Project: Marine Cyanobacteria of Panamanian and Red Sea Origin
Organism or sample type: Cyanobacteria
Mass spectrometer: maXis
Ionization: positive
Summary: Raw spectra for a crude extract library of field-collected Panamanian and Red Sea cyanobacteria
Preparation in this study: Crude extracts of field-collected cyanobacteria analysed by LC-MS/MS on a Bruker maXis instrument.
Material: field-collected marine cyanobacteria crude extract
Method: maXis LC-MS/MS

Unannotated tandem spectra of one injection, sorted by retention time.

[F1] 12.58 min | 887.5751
strong (>30%): 539.239 607.288 609.269 610.272 885.586 887.567
medium (5-30%): 540.255 547.268 548.270 549.247 550.254 551.258 606.285 608.287 611.273 885.718
weak (<5%): 146.120 534.256 536.247 538.243 563.257 591.256

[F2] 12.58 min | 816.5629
strong (>30%): 305.100 323.113 539.265 816.559
medium (5-30%): 259.096 277.105 277.158 287.088 295.124 324.117 362.163 379.175 532.290 538.258 540.271 647.371 699.487 756.541 759.489 760.500 813.560 814.554

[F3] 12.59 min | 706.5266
strong (>30%): 306.136 706.526
medium (5-30%): 152.070 198.149 236.145 307.138 324.141 326.165 352.136 370.153 390.264 438.271 439.271 446.340 482.278 594.402 595.405 691.491 703.464 703.586 704.504 704.673

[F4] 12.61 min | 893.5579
strong (>30%): 539.241 540.242 893.554
medium (5-30%): 541.245 611.258 615.258
weak (<5%): 146.117 161.106 248.157 323.673 325.224 371.237 538.229 542.250 556.247 571.268 610.273 612.278 616.259 889.577 890.586 890.671

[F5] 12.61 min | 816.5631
strong (>30%): 305.099 323.112 539.263 814.547 816.559
medium (5-30%): 213.095 231.100 265.108 277.111 293.171 325.120 362.159 379.171 538.257 647.386 703.443 704.430 756.533 759.499 812.514 813.550 813.641

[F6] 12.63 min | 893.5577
strong (>30%): 539.238 540.245 893.554
medium (5-30%): 541.245 615.256 889.584
weak (<5%): 146.113 346.043 362.744 404.314 437.749 511.255 538.240 543.232 550.245 584.221 610.262 611.281 614.258 889.664 890.562 891.648

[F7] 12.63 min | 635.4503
strong (>30%): 633.444 635.447
medium (5-30%): 121.100 311.184 353.225 379.198 409.178 521.323 522.304 523.326 632.451 632.601

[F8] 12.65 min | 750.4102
strong (>30%): 709.379 710.383 711.380
medium (5-30%): 712.380 748.531
weak (<5%): 228.086 693.345 694.346 695.348 696.341 712.167 713.381 748.604 750.400

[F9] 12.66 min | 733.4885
strong (>30%): 733.486
medium (5-30%): 205.085 207.103 235.093 236.150 261.076 279.087 297.096 494.346 561.339 621.364 673.462 674.460 730.520 731.524
weak (<5%): 135.077 217.087 252.095 353.155 449.214 562.339 617.394

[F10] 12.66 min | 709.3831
strong (>30%): 207.101 235.097 279.087 324.145 460.399 474.418 488.429 500.398 502.442 706.531 707.528
medium (5-30%): 162.108 353.161 409.237 456.363 465.285 467.279 472.365 475.416 693.333 705.489 707.590

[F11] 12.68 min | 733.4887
strong (>30%): 733.483
medium (5-30%): 235.097 279.086 297.101 561.334 673.464 674.469 731.519
weak (<5%): 189.087 207.103 233.078 239.095 280.084 298.100 494.344 495.352 509.220 562.343 617.397 621.363 675.467 730.524

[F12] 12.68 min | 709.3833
strong (>30%): 128.043 183.037 205.087 221.084 266.096 279.087 335.146 352.140 409.217 446.347 460.395 474.411 475.422 488.421 502.445 540.360 555.411 705.461 705.518 706.520 706.589 707.523

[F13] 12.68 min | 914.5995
strong (>30%): 914.592
medium (5-30%): 326.176 355.171 360.179 372.184 382.160 418.188 419.190 531.246 577.272 591.254 592.258 742.446 854.568 855.577
weak (<5%): 327.177 390.185 420.195 637.308 803.465 856.585 912.643

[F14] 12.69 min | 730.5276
strong (>30%): 279.087 280.089 297.096 494.347 561.339 673.461 728.515 730.522
medium (5-30%): 205.090 207.098 219.067 235.096 236.154 243.063 261.076 298.100 353.155 409.217 476.322 618.395 621.352 674.469

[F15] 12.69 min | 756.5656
strong (>30%): 711.378 712.381 713.386
medium (5-30%): 502.408 695.340 697.345 714.386 752.646 753.539 754.498 756.574
weak (<5%): 279.080 387.209 404.186 488.394 655.324 696.353 710.383 711.614 713.603 715.391 752.702

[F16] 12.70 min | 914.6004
strong (>30%): 914.593
medium (5-30%): 308.161 342.173 354.167 360.181 372.178 377.180 378.193 418.188 420.200 428.240 579.267 591.262 592.260 742.455 744.453 854.569 855.577 856.598 911.638 912.625 912.675

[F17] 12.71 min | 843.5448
strong (>30%): 503.242 565.248 566.245 843.539
medium (5-30%): 118.123 119.128 136.110 235.210 309.126 311.265 452.345 477.259 491.213 504.245 521.253 522.257 564.239 567.253 687.330 839.681 841.599 841.671

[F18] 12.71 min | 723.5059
strong (>30%): 723.499
medium (5-30%): 185.045 190.158 201.086 203.051 244.133 308.141 311.258 327.181 469.274 474.365 475.416 489.392 495.287 496.296 497.291 539.348 666.521 720.510 720.578 721.495 721.661

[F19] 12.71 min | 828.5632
strong (>30%): 828.558
medium (5-30%): 118.120 119.119 193.185 281.046 284.161 285.252 310.145 334.160 354.230 355.074 359.035 374.160 596.422 656.413 658.428 712.452 768.543 769.540 824.680 825.547 826.729

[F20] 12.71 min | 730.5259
strong (>30%): 233.078 261.074 279.085 297.096 561.341 673.459 728.511 730.520
medium (5-30%): 189.091 207.101 237.075 251.088 252.091 262.078 353.157 409.223 456.371 494.346 618.393 621.352 674.464 726.648

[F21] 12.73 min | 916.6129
strong (>30%): 914.599 916.609
medium (5-30%): 321.131 332.186 336.159 360.177 378.192 400.171 418.185 577.276 591.258 854.575 855.576 856.597 857.600 913.615
weak (<5%): 315.180 565.244 638.299 684.437 742.453 744.467

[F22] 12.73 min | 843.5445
strong (>30%): 503.242 504.247 565.244 566.250 843.543
medium (5-30%): 491.204 521.251 522.256 567.248 840.648
weak (<5%): 131.163 136.111 293.105 492.222 502.988 506.272 540.247 564.222 565.121 568.245 688.353 841.555

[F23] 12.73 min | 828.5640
strong (>30%): 828.557
medium (5-30%): 295.115 300.157 302.176 306.169 328.152 329.159 334.165 335.170 374.157 375.165 573.335 656.417 658.428 659.420 716.431 718.447 768.533 769.534 770.554
weak (<5%): 316.161 391.237

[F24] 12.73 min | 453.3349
strong (>30%): 187.035 453.336
medium (5-30%): 188.046 451.212

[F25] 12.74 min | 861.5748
strong (>30%): 861.566
medium (5-30%): 135.128 146.117 175.132 195.140 227.137 289.103 311.302 420.189 448.198 503.232 549.250 580.296 581.303 587.226 590.391 689.427 746.490 801.549 858.598 859.585 859.628

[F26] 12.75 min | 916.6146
strong (>30%): 914.598 916.611
medium (5-30%): 321.130 332.185 354.173 360.181 361.182 372.183 378.189 396.201 531.232 559.239 591.263 637.295 638.317 749.505 796.561 804.488 854.565 856.588 857.594 913.620

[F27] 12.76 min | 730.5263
strong (>30%): 233.082 279.085 730.523
medium (5-30%): 187.071 205.085 236.151 251.092 261.075 294.131 311.258 417.300 449.212 474.375 477.318 494.349 547.480 561.343 621.356 673.469 674.458 728.010 728.518

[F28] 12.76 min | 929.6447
strong (>30%): 870.625 929.643
medium (5-30%): 122.096 175.139 187.096 215.093 230.029 332.148 451.229 566.289 591.263 608.264 609.278 610.273 651.282 869.614 871.619 926.622 926.763 927.486 927.570 927.660

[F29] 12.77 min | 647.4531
strong (>30%): 647.450
medium (5-30%): 193.047 423.203 535.325
weak (<5%): 147.116 173.131 189.168 190.124 258.149 286.140 294.130 304.153 324.227 363.180 378.225 388.237 441.295 475.312 536.330 591.400 630.608 645.487

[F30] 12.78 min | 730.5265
strong (>30%): 279.088 391.281 730.519
medium (5-30%): 205.084 233.079 237.078 239.089 251.090 261.075 280.088 294.133 297.095 311.259 477.321 561.348 619.402 621.360 673.464 727.512 727.618 728.008 728.510

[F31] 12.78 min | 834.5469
strong (>30%): 295.118 830.573 831.578 832.576 834.538
medium (5-30%): 231.101 239.097 250.121 277.107 288.158 299.056 316.159 334.164 335.173 355.073 356.068 658.427 659.427 770.550 771.548 774.531 832.243

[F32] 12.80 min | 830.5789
strong (>30%): 828.555 830.572
medium (5-30%): 270.149 277.106 288.159 295.115 334.165 355.071 374.163 656.413 658.427 768.535 770.551 771.558
weak (<5%): 147.065 260.160 306.168 316.154 659.429 661.384 710.525 826.593

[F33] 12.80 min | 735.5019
strong (>30%): 239.089 279.086 502.442 732.574 733.484 733.577 735.498
medium (5-30%): 205.086 221.081 233.080 234.082 236.149 237.076 238.082 297.099 298.102 494.349 495.352 500.411 561.332 673.456 733.093

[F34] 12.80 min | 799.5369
strong (>30%): 799.529
medium (5-30%): 141.064 147.111 149.129 183.070 187.134 208.138 215.099 313.279 314.282 475.330 497.313 498.303 530.413 543.296 648.448 795.661 796.680 796.739 797.537 797.639

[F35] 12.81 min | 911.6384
strong (>30%): 360.181 369.216 378.194 415.220 531.250 572.391 591.260 592.268 635.283 637.300 856.593 911.631
medium (5-30%): 161.133 233.171 314.155 344.178 372.185 538.219 568.261 577.282 590.261 634.331

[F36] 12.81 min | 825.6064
strong (>30%): 295.113 298.134 306.169 328.158 332.154 334.163 350.155 352.174 374.163 656.411 658.429 718.449 768.541 769.542 770.552 771.553
medium (5-30%): 242.153 316.153 346.162 710.546 716.424 823.563

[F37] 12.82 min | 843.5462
strong (>30%): 503.245 504.248 565.244 566.248 843.541
medium (5-30%): 491.205 505.250 521.253 522.254 567.250 783.587
weak (<5%): 193.132 217.105 323.160 407.279 477.266 492.210 493.224 523.257 537.244 564.241 649.473

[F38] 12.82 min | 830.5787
strong (>30%): 828.557 830.574
medium (5-30%): 288.159 295.118 306.170 332.149 334.165 352.175 658.428 710.533 768.535 770.553 771.559
weak (<5%): 260.164 277.105 316.153 335.165 598.408 656.415 659.425 718.448 769.537

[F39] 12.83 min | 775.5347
strong (>30%): 775.532
medium (5-30%): 146.118 147.116 150.127 236.155 251.089 269.093 422.150 479.117 495.271 502.409 533.264 545.255 551.292 603.389 663.401 664.407 771.606 772.591 773.408 773.591 773.652

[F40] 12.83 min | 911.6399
strong (>30%): 637.305 911.634
medium (5-30%): 354.172 360.183 415.221 416.217 418.188 477.322 531.243 572.394 573.379 575.267 591.256 592.253 608.254 619.294 634.273 635.279 636.298 744.471 907.508 908.498

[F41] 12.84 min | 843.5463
strong (>30%): 503.245 504.248 565.246 566.249 843.544
medium (5-30%): 505.251 521.254 522.257 564.242 567.250
weak (<5%): 122.096 217.107 323.160 477.263 491.204 492.211 493.254 502.250 537.259 568.255 783.584 784.591

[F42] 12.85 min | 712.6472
strong (>30%): 474.417 710.590 712.647
medium (5-30%): 200.124 455.381 460.401 475.420 488.436 489.437 502.445 503.452 708.576 709.581
weak (<5%): 135.078 149.135 387.261 446.348 476.417 500.397 515.383 649.465 710.461

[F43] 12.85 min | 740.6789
strong (>30%): 251.091 502.447 630.397 740.674
medium (5-30%): 205.086 233.082 234.152 252.097 269.103 308.148 474.418 503.448 518.273 553.373 572.394 631.405 632.414 665.496 666.508 684.515 737.615 738.632

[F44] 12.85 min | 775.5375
strong (>30%): 775.535
medium (5-30%): 146.117 210.074 265.167 391.287 521.312 533.280 551.279 663.405 664.410 771.596 772.506 772.573 773.605
weak (<5%): 236.144 313.269 421.146 496.396 534.262 552.316 574.394 773.675

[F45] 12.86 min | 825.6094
strong (>30%): 288.161 306.167 334.167 770.552
medium (5-30%): 277.111 290.167 295.120 316.159 332.152 335.170 352.175 374.158 598.398 636.444 658.426 659.419 768.532 769.544 771.559 821.518 822.539 822.614

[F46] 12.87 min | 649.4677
strong (>30%): 213.076 647.450 649.466
medium (5-30%): 149.061 195.066 214.080 305.172 391.252 423.199 477.321 478.320 535.325 536.331 537.341 589.443 590.445
weak (<5%): 167.071 177.054 365.193 390.247 538.340 591.440

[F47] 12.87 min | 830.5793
strong (>30%): 830.576
medium (5-30%): 277.106 288.161 295.120 334.165 335.167 352.173 355.071 658.425 770.556 771.555 828.559
weak (<5%): 259.095 260.169 270.149 296.117 306.169 546.300 710.525 718.447 719.457 772.558

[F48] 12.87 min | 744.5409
strong (>30%): 251.092 742.525 744.539
medium (5-30%): 187.076 205.087 223.097 233.081 252.095 269.102 270.106 305.172 308.149 463.231 515.334 572.396 575.356 576.358 630.400 635.378 687.483 688.489 741.672

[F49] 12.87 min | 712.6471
strong (>30%): 474.416 475.415 710.593 712.646
medium (5-30%): 144.105 162.118 236.152 434.255 446.349 460.395 461.408 488.433 500.402 502.450 503.455 693.591 708.571 709.589 709.976 710.288 710.457
weak (<5%): 490.448

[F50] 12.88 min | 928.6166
strong (>30%): 928.614
medium (5-30%): 326.171 344.189 354.170 372.184 390.191 391.194 565.273 653.287 868.589 869.612 870.620 925.655
weak (<5%): 146.118 345.196 433.235 480.311 566.286 591.261 650.275 809.580 926.658

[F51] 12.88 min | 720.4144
strong (>30%): 559.272 633.306 634.310
medium (5-30%): 121.068 205.089 251.089 256.133 258.154 269.102 308.151 326.171 381.227 404.236 438.281 473.237 486.211 531.267 560.275 561.279 587.266 588.265 635.316

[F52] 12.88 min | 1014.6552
strong (>30%): 1014.648
medium (5-30%): 203.159 352.193 370.203 382.157 389.186 398.198 416.209 434.224 491.266 504.248 523.261 536.245 546.345 681.378 761.526 842.519 954.626 955.654 956.659 1011.672 1012.777

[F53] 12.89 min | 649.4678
strong (>30%): 535.326 647.449 649.464
medium (5-30%): 149.059 195.068 213.077 303.154 305.175 358.223 390.246 391.260 423.196 477.321 536.327 537.336 589.439 590.444
weak (<5%): 211.061 214.082 424.205 425.203 538.342

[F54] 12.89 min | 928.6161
strong (>30%): 928.611
medium (5-30%): 326.175 344.187 372.183 390.190 565.275 756.468 868.591 869.601
weak (<5%): 308.165 309.163 327.179 373.182 391.197 408.206 566.287 591.256 609.273 651.287 696.447 925.564 925.648

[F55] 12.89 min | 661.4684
strong (>30%): 661.464
medium (5-30%): 96.080 99.012 139.169 145.073 166.066 177.127 244.139 269.103 308.151 377.189 390.242 452.283 477.315 490.323 549.344 551.373 658.405 658.512 658.612 659.474 659.603

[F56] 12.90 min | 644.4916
strong (>30%): 211.060 390.247 535.326
medium (5-30%): 181.082 183.062 195.064 213.073 236.173 363.181 365.204 391.248 391.279 405.196 423.199 439.223 441.215 474.204 474.291 475.297 641.374 642.345 642.394

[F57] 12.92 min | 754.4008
strong (>30%): 559.271 633.308 634.308 711.382
medium (5-30%): 261.075 269.098 325.090 381.148 502.403 560.271 561.281 587.264 588.273 635.309 709.380 710.391 712.388 750.519 750.607 751.516 752.526 752.637

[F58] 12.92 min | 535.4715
strong (>30%): 535.470
medium (5-30%): 253.092 282.282 284.285 320.143 320.347 322.147 332.145 333.145 334.139 336.808 366.127 367.123 368.138 489.798 518.493 520.507 533.315 533.409
weak (<5%): 264.277 330.124 533.466

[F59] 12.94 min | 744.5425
strong (>30%): 251.092 269.103 744.540
medium (5-30%): 205.085 223.097 233.081 252.094 290.140 308.149 515.336 572.393 573.394 575.356 627.460 632.412 635.377 684.517 685.523 687.480 688.485 741.671 742.525

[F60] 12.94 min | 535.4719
strong (>30%): 535.471
medium (5-30%): 264.265 320.140 332.147 366.123 368.130 471.800 518.493
weak (<5%): 253.088 265.273 282.278 333.143 335.149 426.792 500.480 532.365 533.360 533.478

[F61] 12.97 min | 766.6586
strong (>30%): 502.405 766.656
medium (5-30%): 146.120 151.079 233.074 236.151 308.147 482.384 483.394 484.401 485.408 500.396 501.399 503.410 504.401 529.420 591.387 651.493 762.625 763.631 764.474 764.637

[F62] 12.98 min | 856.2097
strong (>30%): 856.205
medium (5-30%): 128.106 136.107 225.057 281.046 305.098 355.067 356.069 357.072 359.026 361.036 371.101 373.103 380.248 446.122 448.107 449.108 580.312 581.312 853.513 853.555 853.711

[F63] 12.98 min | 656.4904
strong (>30%): 225.076 437.215 467.335 549.341 656.489
medium (5-30%): 135.080 151.074 161.059 179.070 207.066 226.077 320.112 377.190 390.243 404.231 428.216 432.242 468.343 489.319 601.447 639.480 653.507
